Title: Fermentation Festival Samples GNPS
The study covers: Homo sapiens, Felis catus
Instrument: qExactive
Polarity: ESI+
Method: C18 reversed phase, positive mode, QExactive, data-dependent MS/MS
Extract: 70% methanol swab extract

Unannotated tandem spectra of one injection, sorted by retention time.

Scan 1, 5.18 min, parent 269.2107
105.0703 46 / 107.0857 248 / 109.1014 227 / 111.0806 63 / 113.0962 181 / 119.0856 52 / 121.0647 61 / 121.1013 349 / 123.0803 48 / 123.1170 184 / 125.0961 757 / 131.0854 90 / 133.1011 88 / 135.0803 133 / 135.1168 284 / 137.0957 75 / 137.1322 48 / 141.1272 449 / 145.1006 56 / 147.1166 61 / 149.0960 98 / 149.1323 130 / 151.1116 60 / 153.0905 50 / 153.1273 79 / 155.1064 999 / 159.1164 95 / 163.1113 44 / 163.1478 47 / 167.1426 39 / 191.1795 66 / 205.1949 167 / 215.1792 156 / 223.2052 252 / 233.1897 183 / 251.2003 313

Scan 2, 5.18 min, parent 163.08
105.0338 999 / 116.9662 20 / 119.0492 81 / 139.9820 144

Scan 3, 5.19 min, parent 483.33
107.0858 63 / 109.0648 21 / 109.1012 47 / 111.0806 23 / 123.0805 403 / 125.0961 216 / 135.0803 51 / 147.1168 18 / 149.0962 22 / 151.1120 21 / 153.0909 45 / 163.0751 44 / 171.1014 40 / 171.1162 20 / 175.1110 22 / 189.1120 190 / 259.2048 27 / 275.2008 48 / 277.2168 62 / 285.1838 23 / 287.2003 90 / 291.2314 56 / 293.2100 25 / 303.1956 44 / 307.2256 26 / 319.2262 51 / 345.2055 19 / 365.2836 20 / 383.2932 126 / 393.2782 71 / 401.3045 440 / 411.2893 278 / 419.3146 238 / 429.2994 999 / 447.3091 489 / 465.3218 85

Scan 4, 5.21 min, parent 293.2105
105.0700 169 / 107.0857 235 / 109.0650 131 / 109.1014 196 / 111.0443 78 / 119.0856 181 / 121.1014 135 / 123.0805 148 / 125.0597 74 / 125.0961 471 / 131.0855 159 / 133.1011 179 / 135.0807 130 / 135.1167 165 / 137.0958 204 / 139.1114 89 / 145.1007 146 / 147.1165 103 / 149.0959 324 / 151.1115 378 / 153.1267 84 / 159.1167 133 / 163.1115 277 / 165.1271 190 / 173.1328 88 / 177.1268 224 / 179.1427 208 / 181.1225 87 / 187.1115 76 / 191.1425 97 / 223.1331 132 / 229.1942 105 / 247.2052 317 / 257.1887 112 / 275.1999 548 / 293.2102 999

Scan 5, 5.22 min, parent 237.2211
105.0701 27 / 107.0858 409 / 109.0653 23 / 109.1014 479 / 111.0445 32 / 111.0805 165 / 111.1172 159 / 113.0598 32 / 113.0962 61 / 121.1013 741 / 123.1169 408 / 125.0595 23 / 125.0959 90 / 125.1326 45 / 127.1119 74 / 135.0804 49 / 135.1168 847 / 137.1323 247 / 139.1115 94 / 145.1010 25 / 149.0960 20 / 149.1323 571 / 151.1482 84 / 153.1270 76 / 163.1479 297 / 165.1632 20 / 167.1061 25 / 167.1433 28 / 177.1633 145 / 179.1792 22 / 191.1792 68 / 209.1893 26 / 219.1402 21 / 219.1763 39 / 219.2103 999 / 237.2208 961

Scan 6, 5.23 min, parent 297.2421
105.0702 220 / 107.0857 560 / 109.1014 999 / 111.0808 227 / 113.0962 153 / 119.0858 186 / 121.0648 168 / 121.1012 647 / 123.0803 132 / 123.1168 384 / 125.0961 182 / 131.0855 239 / 133.1010 277 / 135.0804 415 / 135.1167 841 / 137.1321 206 / 145.1009 158 / 147.1169 185 / 149.0964 234 / 149.1327 464 / 151.1478 189 / 153.0907 136 / 153.1272 290 / 159.1170 220 / 161.1320 156 / 163.1109 142 / 163.1475 157 / 169.1588 412 / 173.1323 197 / 181.1219 158 / 187.1482 150 / 233.2258 148 / 243.2106 361 / 251.2356 133 / 261.2201 513 / 279.2314 819

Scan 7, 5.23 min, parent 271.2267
105.0702 233 / 107.0859 230 / 109.0650 61 / 109.1014 506 / 111.0806 61 / 111.1170 283 / 113.0963 48 / 119.0856 379 / 121.1013 375 / 123.0805 130 / 123.1169 346 / 125.1325 41 / 127.0752 61 / 133.1011 601 / 135.1167 394 / 137.0960 234 / 137.1324 182 / 139.1111 88 / 141.0909 44 / 147.1166 446 / 149.1322 161 / 151.1115 168 / 151.1481 159 / 153.1269 89 / 161.1323 388 / 163.1481 50 / 165.1272 144 / 175.1477 181 / 177.1637 47 / 179.1429 77 / 189.1634 78 / 191.1792 126 / 193.1947 146 / 207.2105 66 / 217.1948 999 / 235.2054 303

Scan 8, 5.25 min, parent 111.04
111.0442 581 / 111.0806 999 / 111.0918 207

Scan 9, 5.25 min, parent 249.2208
105.0700 97 / 107.0857 295 / 109.0651 25 / 109.1014 482 / 111.0808 23 / 113.0960 15 / 119.0856 102 / 121.1013 364 / 123.0807 48 / 123.1170 178 / 133.1011 181 / 135.1168 439 / 137.0960 42 / 137.1325 26 / 141.1273 17 / 147.0802 15 / 147.1166 149 / 149.1323 295 / 150.0676 79 / 151.1118 40 / 151.1477 19 / 153.1274 19 / 160.1243 21 / 161.0962 176 / 161.1322 99 / 163.1480 17 / 175.0755 21 / 175.1479 101 / 185.0482 18 / 189.1636 72 / 193.1220 104 / 197.0123 44 / 203.0595 19 / 231.1745 22 / 231.2103 275 / 249.2211 999

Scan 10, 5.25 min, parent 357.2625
107.0858 98 / 109.1014 168 / 119.0856 37 / 121.1012 128 / 123.1167 157 / 125.0961 90 / 133.1013 81 / 135.1168 145 / 137.0962 47 / 139.1113 25 / 141.1273 330 / 145.1011 26 / 147.1166 32 / 149.1322 85 / 155.1425 40 / 159.1167 38 / 161.1321 30 / 163.1124 32 / 169.1230 27 / 173.1315 32 / 181.1218 29 / 187.1496 30 / 209.1532 219 / 219.1395 25 / 225.1482 80 / 237.1480 360 / 237.2213 40 / 261.2205 31 / 265.2528 32 / 275.2368 115 / 285.2214 32 / 293.2467 465 / 303.2310 210 / 321.2418 999 / 339.2519 106 / 357.2614 294

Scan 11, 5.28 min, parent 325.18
109.1014 17 / 110.9843 37 / 121.1012 10 / 138.9789 308 / 156.9894 999 / 213.0519 207 / 307.2621 15

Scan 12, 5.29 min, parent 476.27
105.0339 13 / 109.1013 10 / 120.9662 103 / 145.9975 41 / 163.0750 12 / 164.0080 19 / 176.9922 30 / 195.0027 92 / 279.1588 12 / 313.2731 369 / 335.2548 11 / 353.2668 41 / 415.2209 195 / 433.2319 999 / 476.2734 16

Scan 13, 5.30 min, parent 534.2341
105.0338 832 / 106.0372 141 / 113.0608 42 / 116.1076 17 / 125.0964 19 / 127.1120 11 / 133.1022 10 / 149.0596 999 / 163.0751 445 / 164.0787 116 / 175.0972 12 / 189.1123 24 / 193.0862 143 / 197.0128 55 / 198.0151 13 / 199.0974 12 / 201.1488 16 / 205.9141 10 / 213.1131 52 / 215.0230 18 / 227.1276 131 / 311.2201 97 / 329.1960 14 / 333.3090 10 / 334.7197 13 / 341.0703 14 / 351.1437 16 / 359.0819 13 / 371.2430 19 / 381.1004 18 / 399.1087 16 / 400.1179 15 / 503.1366 395 / 504.1404 434 / 505.1407 110

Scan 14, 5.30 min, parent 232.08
105.0337 999 / 106.0370 28 / 160.9900 16 / 179.0012 146 / 197.0118 659 / 198.0147 18 / 215.0223 229

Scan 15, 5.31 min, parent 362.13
105.0338 999 / 106.0370 81 / 107.0387 17 / 163.0751 474 / 164.0785 170 / 165.0809 101 / 179.0012 37 / 197.0118 165 / 215.0222 51 / 237.0429 18 / 295.0852 11 / 341.0689 41 / 359.0797 23

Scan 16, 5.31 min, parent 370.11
105.0338 999 / 106.0371 28 / 130.9789 26 / 148.9895 10 / 150.9837 15 / 163.0751 523 / 164.0786 25 / 182.9737 29 / 212.9840 13 / 235.0048 88 / 253.0152 137 / 278.2185 16 / 311.0577 14 / 317.0099 27 / 339.0303 17 / 357.0412 71

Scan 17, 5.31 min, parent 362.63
105.0338 999 / 106.0370 135 / 107.0394 15 / 163.0751 398 / 164.0785 161 / 165.0807 79 / 179.0012 39 / 197.0118 176 / 198.0152 16 / 215.0223 47 / 237.0428 16 / 341.0694 37 / 359.0789 20

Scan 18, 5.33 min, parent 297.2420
105.0701 98 / 107.0857 440 / 109.1013 475 / 119.0857 96 / 121.1012 497 / 123.0805 85 / 123.1169 363 / 125.0961 999 / 131.0855 87 / 133.1008 85 / 135.0803 132 / 135.1167 390 / 137.0963 71 / 137.1325 124 / 139.1115 286 / 141.1272 385 / 145.1008 92 / 147.1165 103 / 149.0960 102 / 149.1322 147 / 151.1479 76 / 153.0909 70 / 153.1270 169 / 159.1166 103 / 161.1324 91 / 163.1116 74 / 169.1586 211 / 171.1012 186 / 173.1317 102 / 183.1378 781 / 189.1119 352 / 233.2261 88 / 243.2100 150 / 251.2367 436 / 261.2209 282 / 279.2314 449

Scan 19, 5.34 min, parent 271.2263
105.0702 110 / 107.0857 195 / 109.1014 999 / 111.0807 134 / 111.1170 431 / 113.0964 124 / 115.1119 81 / 119.0857 166 / 121.1013 396 / 123.0806 58 / 123.1169 580 / 125.0959 116 / 125.1325 86 / 129.1272 59 / 133.1011 308 / 135.1168 442 / 137.0960 69 / 137.1323 376 / 139.1115 136 / 147.1167 339 / 149.1324 202 / 151.1116 118 / 151.1479 278 / 153.1276 85 / 161.1322 317 / 163.1478 49 / 165.1270 79 / 165.1632 44 / 175.1478 144 / 179.1427 61 / 207.2104 350 / 217.1946 500 / 225.2210 222 / 235.2053 189 / 253.2156 87 / 271.2263 274

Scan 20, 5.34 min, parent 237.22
107.0857 300 / 109.0643 26 / 109.1013 592 / 111.0805 116 / 111.1169 131 / 113.0961 35 / 121.1013 675 / 123.1170 369 / 125.0961 116 / 127.1117 44 / 135.1167 875 / 137.0959 26 / 137.1323 258 / 139.1113 37 / 145.1010 34 / 149.1323 511 / 151.1478 48 / 153.1269 26 / 163.1479 284 / 164.0957 39 / 167.1425 28 / 173.1008 124 / 173.1337 30 / 175.0638 28 / 177.1636 118 / 182.1061 82 / 191.1420 25 / 191.1802 33 / 193.0739 27 / 209.0934 76 / 215.1291 24 / 219.0899 264 / 219.1378 105 / 219.1763 30 / 219.2104 999 / 237.2208 952

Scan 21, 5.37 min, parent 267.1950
105.0702 124 / 107.0493 23 / 107.0857 694 / 109.0649 51 / 109.1015 43 / 111.0444 112 / 119.0859 41 / 121.1012 32 / 123.0800 12 / 123.1171 12 / 131.0855 31 / 133.1011 118 / 137.0961 24 / 139.1116 49 / 147.1159 25 / 149.0960 72 / 151.1118 39 / 161.1322 12 / 167.1064 999 / 179.1061 11 / 184.0731 37 / 189.1636 133 / 207.1741 281 / 211.1320 11 / 231.2104 12 / 249.1841 94 / 267.1951 640

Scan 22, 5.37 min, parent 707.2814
111.0799 14 / 125.0962 59 / 139.0760 14 / 189.1122 36 / 221.0762 15 / 227.1272 102 / 234.9961 15 / 275.2001 74 / 305.1356 18 / 332.0552 16 / 365.1350 999 / 404.7732 17 / 519.9490 15 / 534.0703 17

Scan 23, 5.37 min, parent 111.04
106.0153 999

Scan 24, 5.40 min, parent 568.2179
105.0337 131 / 149.0596 999 / 163.0750 11 / 193.0858 131

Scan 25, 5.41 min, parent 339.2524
105.0701 156 / 107.0858 334 / 109.0649 148 / 109.1014 230 / 117.0699 65 / 119.0856 153 / 121.1013 999 / 123.1167 91 / 125.0963 115 / 131.0855 235 / 133.1011 188 / 135.1167 322 / 137.1325 118 / 139.1116 410 / 145.1012 128 / 147.1166 163 / 149.0960 230 / 149.1323 206 / 153.1270 114 / 155.1427 64 / 159.1167 118 / 161.1321 88 / 163.1476 94 / 165.1273 108 / 167.1066 232 / 167.1426 77 / 173.1321 119 / 177.1273 80 / 187.1478 77 / 191.1423 78 / 237.1479 156 / 243.2103 102 / 261.2213 163 / 303.2309 237 / 321.2421 479 / 339.2498 450

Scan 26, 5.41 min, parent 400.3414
105.0337 66 / 109.1013 92 / 119.0849 20 / 121.1013 19 / 123.1166 19 / 125.0964 19 / 137.1320 19 / 144.1018 106 / 149.0595 18 / 189.0919 18 / 209.0580 18 / 239.2360 117 / 253.0544 19 / 267.2676 17 / 341.2682 209 / 400.3416 999

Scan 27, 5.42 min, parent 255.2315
101.0599 46 / 105.0338 76 / 107.0857 721 / 109.1014 579 / 111.0805 408 / 111.1170 343 / 113.0960 50 / 115.0754 79 / 121.1013 982 / 123.1169 384 / 125.0962 370 / 127.1117 35 / 129.0907 49 / 135.1167 999 / 137.1323 83 / 139.1116 423 / 143.1066 38 / 149.1324 935 / 151.1478 51 / 153.1273 328 / 155.1074 47 / 163.1479 567 / 167.1428 180 / 177.1640 268 / 181.1583 160 / 183.8961 35 / 195.1375 130 / 199.1127 36 / 219.2103 816 / 237.1835 55 / 237.2199 319

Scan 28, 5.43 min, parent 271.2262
105.0701 116 / 107.0857 376 / 109.1014 681 / 111.0808 89 / 111.1169 224 / 113.0962 999 / 119.0856 208 / 121.1013 249 / 123.1169 438 / 125.0959 76 / 125.1324 34 / 127.1118 654 / 133.1012 368 / 135.1171 191 / 137.0961 81 / 137.1324 216 / 139.1115 104 / 141.1274 96 / 147.1164 259 / 149.1323 122 / 151.1116 163 / 151.1482 163 / 153.1270 85 / 155.1424 44 / 161.1320 228 / 165.1270 70 / 175.1482 145 / 179.1431 89 / 191.1789 32 / 193.1948 100 / 207.2103 143 / 217.1949 472 / 225.2214 146 / 235.2054 160 / 253.2168 42 / 271.2272 39

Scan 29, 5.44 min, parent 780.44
142.0264 14 / 155.0101 51 / 266.2838 999 / 284.2942 426 / 364.2604 86 / 420.2865 147 / 438.2972 82

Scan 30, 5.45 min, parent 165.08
105.0337 788 / 106.0370 819 / 107.0394 978 / 165.0807 999

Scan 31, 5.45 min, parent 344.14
105.0337 999 / 106.0370 529 / 163.0751 994 / 164.0785 970

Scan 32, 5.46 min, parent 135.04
105.0698 23 / 107.0494 301 / 107.0857 287 / 135.0439 999

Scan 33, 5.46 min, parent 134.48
107.0493 999 / 107.0859 599 / 111.9210 56 / 113.1016 65

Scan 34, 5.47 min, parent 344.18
105.0337 999 / 106.0371 524 / 163.0751 950 / 164.0785 905

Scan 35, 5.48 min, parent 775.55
133.1010 37 / 148.9604 35 / 181.1446 32 / 227.1268 115 / 236.1553 30 / 284.9408 35 / 356.3352 32 / 365.1357 999 / 366.1396 50 / 738.6758 36

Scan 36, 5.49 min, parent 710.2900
105.0337 107 / 106.0369 25 / 163.0751 104 / 164.0787 31 / 243.0986 41 / 244.1021 44 / 245.1052 16 / 365.1352 518 / 366.1386 977 / 367.1412 999 / 368.1438 533

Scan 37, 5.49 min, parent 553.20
105.0335 7 / 149.0594 8 / 163.0748 7 / 233.0778 29 / 333.0937 359 / 361.1250 6 / 373.1258 13 / 431.1669 195 / 553.2035 999

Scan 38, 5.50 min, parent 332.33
105.0335 20 / 148.9885 13 / 149.0595 164 / 210.9890 11 / 233.0099 16 / 240.2680 312 / 251.0206 30 / 332.3305 999

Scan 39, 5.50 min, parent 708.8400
243.0985 49 / 244.1021 26 / 365.1353 916 / 366.1385 999 / 367.1409 175

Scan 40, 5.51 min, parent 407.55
105.0338 458 / 105.0701 19 / 106.0372 28 / 107.0857 35 / 109.1013 25 / 119.0852 28 / 123.0800 31 / 123.1168 24 / 125.0961 31 / 133.1012 29 / 163.0752 641 / 163.1122 23 / 181.0646 48 / 185.1317 30 / 243.0618 39 / 244.1014 31 / 365.1365 112 / 366.1388 999 / 367.1417 47
